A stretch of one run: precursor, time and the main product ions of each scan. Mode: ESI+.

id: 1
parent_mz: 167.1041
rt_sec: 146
data:
  - [84.959, 39]
  - [102.970, 13]
  - [112.959, 10]
  - [125.984, 23]
  - [143.994, 100]
  - [144.996, 11]
  - [152.023, 22]
  - [162.007, 26]
  - [164.980, 10]
  - [167.107, 97]

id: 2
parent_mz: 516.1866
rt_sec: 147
data:
  - [175.064, 11]
  - [189.080, 7]
  - [190.087, 17]
  - [207.068, 4]
  - [207.133, 7]
  - [234.113, 100]
  - [235.119, 17]
  - [387.205, 8]
  - [396.174, 7]
  - [516.185, 79]

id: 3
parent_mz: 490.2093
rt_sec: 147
data:
  - [121.065, 21]
  - [145.027, 28]
  - [152.107, 13]
  - [177.054, 100]
  - [339.109, 12]
  - [430.191, 11]
  - [443.208, 28]
  - [464.881, 11]
  - [472.215, 11]
  - [490.208, 88]

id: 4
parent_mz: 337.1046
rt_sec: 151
data:
  - [86.033, 5]
  - [228.061, 6]
  - [254.054, 6]
  - [264.086, 19]
  - [276.126, 15]
  - [285.066, 5]
  - [313.078, 5]
  - [325.067, 7]
  - [327.088, 7]
  - [337.106, 100]

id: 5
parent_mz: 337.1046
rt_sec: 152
data:
  - [191.082, 7]
  - [262.137, 7]
  - [264.088, 26]
  - [276.124, 7]
  - [278.049, 7]
  - [284.167, 6]
  - [290.146, 7]
  - [312.926, 12]
  - [327.069, 15]
  - [337.109, 100]

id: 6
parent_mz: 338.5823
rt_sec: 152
data:
  - [85.030, 49]
  - [177.057, 52]
  - [207.067, 86]
  - [254.048, 81]
  - [284.077, 40]
  - [289.103, 60]
  - [291.075, 49]
  - [305.096, 45]
  - [317.057, 68]
  - [327.074, 100]

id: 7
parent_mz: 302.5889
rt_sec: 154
data:
  - [98.976, 31]
  - [105.035, 79]
  - [149.026, 29]
  - [159.000, 34]
  - [219.017, 35]
  - [224.107, 68]
  - [237.029, 48]
  - [279.047, 43]
  - [280.066, 44]
  - [298.077, 100]

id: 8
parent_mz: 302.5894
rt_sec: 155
data:
  - [98.977, 32]
  - [201.008, 28]
  - [224.107, 100]
  - [237.026, 56]
  - [262.052, 29]
  - [263.908, 29]
  - [279.041, 68]
  - [280.071, 33]
  - [294.088, 31]
  - [298.076, 80]

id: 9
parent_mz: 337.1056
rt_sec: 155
data:
  - [97.032, 7]
  - [163.004, 6]
  - [174.043, 6]
  - [174.997, 6]
  - [204.891, 6]
  - [207.065, 6]
  - [275.070, 6]
  - [312.928, 15]
  - [317.009, 7]
  - [337.104, 100]

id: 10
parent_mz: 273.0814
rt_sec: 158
data:
  - [172.077, 100]
  - [200.003, 39]
  - [202.087, 96]
  - [234.949, 63]
  - [249.064, 35]
  - [252.964, 61]
  - [256.128, 36]
  - [257.135, 43]
  - [271.081, 58]
  - [273.079, 53]

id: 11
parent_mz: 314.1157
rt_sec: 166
data:
  - [93.069, 13]
  - [95.052, 16]
  - [149.059, 100]
  - [150.075, 16]
  - [212.074, 13]
  - [238.072, 18]
  - [249.153, 13]
  - [268.061, 13]
  - [279.108, 22]
  - [282.092, 21]

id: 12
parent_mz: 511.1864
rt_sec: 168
data:
  - [134.060, 63]
  - [135.065, 9]
  - [242.123, 7]
  - [289.111, 5]
  - [294.969, 6]
  - [296.110, 21]
  - [314.132, 6]
  - [317.085, 7]
  - [492.176, 9]
  - [511.180, 100]

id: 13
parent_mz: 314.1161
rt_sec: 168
data:
  - [149.061, 100]
  - [173.035, 15]
  - [177.006, 18]
  - [208.038, 13]
  - [208.057, 13]
  - [270.920, 20]
  - [271.091, 13]
  - [280.105, 13]
  - [281.973, 15]
  - [295.038, 14]

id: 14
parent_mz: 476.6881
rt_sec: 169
data:
  - [130.065, 22]
  - [133.055, 8]
  - [165.091, 11]
  - [180.091, 8]
  - [312.133, 8]
  - [361.155, 8]
  - [375.113, 8]
  - [402.159, 8]
  - [444.688, 31]
  - [476.689, 100]

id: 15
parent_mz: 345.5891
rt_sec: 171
data:
  - [105.030, 65]
  - [152.991, 48]
  - [201.024, 51]
  - [224.110, 100]
  - [230.056, 44]
  - [237.027, 67]
  - [303.891, 43]
  - [317.007, 48]
  - [327.155, 63]
  - [339.085, 53]

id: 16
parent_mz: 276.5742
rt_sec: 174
data:
  - [119.048, 22]
  - [147.041, 17]
  - [161.009, 17]
  - [175.040, 38]
  - [203.022, 28]
  - [207.065, 100]
  - [221.033, 35]
  - [256.061, 33]
  - [265.068, 25]
  - [265.082, 29]

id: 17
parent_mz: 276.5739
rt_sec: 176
data:
  - [175.042, 52]
  - [191.038, 29]
  - [203.024, 29]
  - [207.065, 57]
  - [221.034, 39]
  - [222.050, 35]
  - [234.949, 100]
  - [252.963, 34]
  - [256.062, 46]
  - [265.063, 44]

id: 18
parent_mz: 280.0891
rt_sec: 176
data:
  - [215.061, 12]
  - [222.009, 17]
  - [224.940, 14]
  - [233.007, 14]
  - [237.024, 14]
  - [250.054, 31]
  - [254.053, 14]
  - [259.083, 14]
  - [273.074, 16]
  - [280.091, 100]

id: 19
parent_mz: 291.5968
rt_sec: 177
data:
  - [129.057, 8]
  - [167.075, 9]
  - [219.016, 12]
  - [221.046, 14]
  - [237.029, 16]
  - [251.070, 19]
  - [254.047, 10]
  - [259.046, 18]
  - [272.058, 21]
  - [280.088, 100]

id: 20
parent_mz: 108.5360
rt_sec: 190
data:
  - [87.007, 24]
  - [89.212, 9]
  - [96.011, 10]
  - [96.513, 12]
  - [97.513, 18]
  - [98.114, 7]
  - [98.513, 100]
  - [101.355, 4]
  - [106.547, 16]

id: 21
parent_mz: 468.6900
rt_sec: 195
data:
  - [87.047, 9]
  - [130.067, 22]
  - [291.098, 9]
  - [304.081, 21]
  - [310.148, 10]
  - [426.045, 11]
  - [462.193, 11]
  - [466.135, 32]
  - [467.189, 41]
  - [468.688, 100]

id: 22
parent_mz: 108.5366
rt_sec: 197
data:
  - [76.992, 25]
  - [86.007, 32]
  - [87.006, 51]
  - [96.008, 100]

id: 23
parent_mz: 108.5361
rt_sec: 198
data:
  - [87.003, 61]
  - [94.022, 23]
  - [96.011, 100]
  - [99.002, 16]
  - [105.016, 55]

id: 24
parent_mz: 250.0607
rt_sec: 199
data:
  - [98.974, 11]
  - [127.036, 11]
  - [131.048, 16]
  - [177.009, 14]
  - [193.944, 12]
  - [220.939, 13]
  - [225.953, 12]
  - [232.053, 14]
  - [241.059, 15]
  - [250.058, 100]

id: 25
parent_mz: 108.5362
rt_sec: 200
data:
  - [82.014, 100]
  - [96.004, 68]
  - [99.951, 48]
  - [105.017, 74]

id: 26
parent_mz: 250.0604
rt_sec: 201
data:
  - [81.034, 16]
  - [97.027, 10]
  - [154.049, 9]
  - [199.045, 15]
  - [216.063, 9]
  - [228.041, 8]
  - [228.066, 25]
  - [238.116, 16]
  - [241.057, 19]
  - [250.060, 100]

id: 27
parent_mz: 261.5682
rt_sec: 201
data:
  - [163.039, 5]
  - [191.025, 5]
  - [216.061, 11]
  - [237.030, 6]
  - [237.951, 5]
  - [241.060, 7]
  - [244.066, 6]
  - [244.935, 8]
  - [250.062, 100]
  - [251.061, 9]

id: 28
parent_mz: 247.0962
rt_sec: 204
data:
  - [158.059, 10]
  - [175.014, 6]
  - [175.038, 20]
  - [176.043, 6]
  - [177.055, 7]
  - [200.102, 9]
  - [229.084, 13]
  - [230.088, 7]
  - [232.013, 7]
  - [247.099, 100]

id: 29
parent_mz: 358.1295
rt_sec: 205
data:
  - [147.048, 13]
  - [211.059, 23]
  - [255.078, 11]
  - [263.926, 15]
  - [267.926, 11]
  - [268.058, 14]
  - [282.076, 100]
  - [338.880, 11]
  - [340.115, 13]
  - [356.077, 13]

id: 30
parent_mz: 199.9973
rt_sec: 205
data:
  - [125.002, 25]
  - [146.964, 19]
  - [158.964, 23]
  - [159.006, 15]
  - [159.968, 14]
  - [175.042, 17]
  - [176.018, 14]
  - [176.978, 87]
  - [194.992, 52]
  - [199.998, 100]

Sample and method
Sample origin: Citrus sinensis
Instrument: maXis 4G
Preparation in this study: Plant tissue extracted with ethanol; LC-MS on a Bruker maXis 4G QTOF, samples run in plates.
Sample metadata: genotype: rootstock: Sour Orange; material: Roots; strain: Parson Brown; health: Survivor; hlb disease rating: 1
Dataset: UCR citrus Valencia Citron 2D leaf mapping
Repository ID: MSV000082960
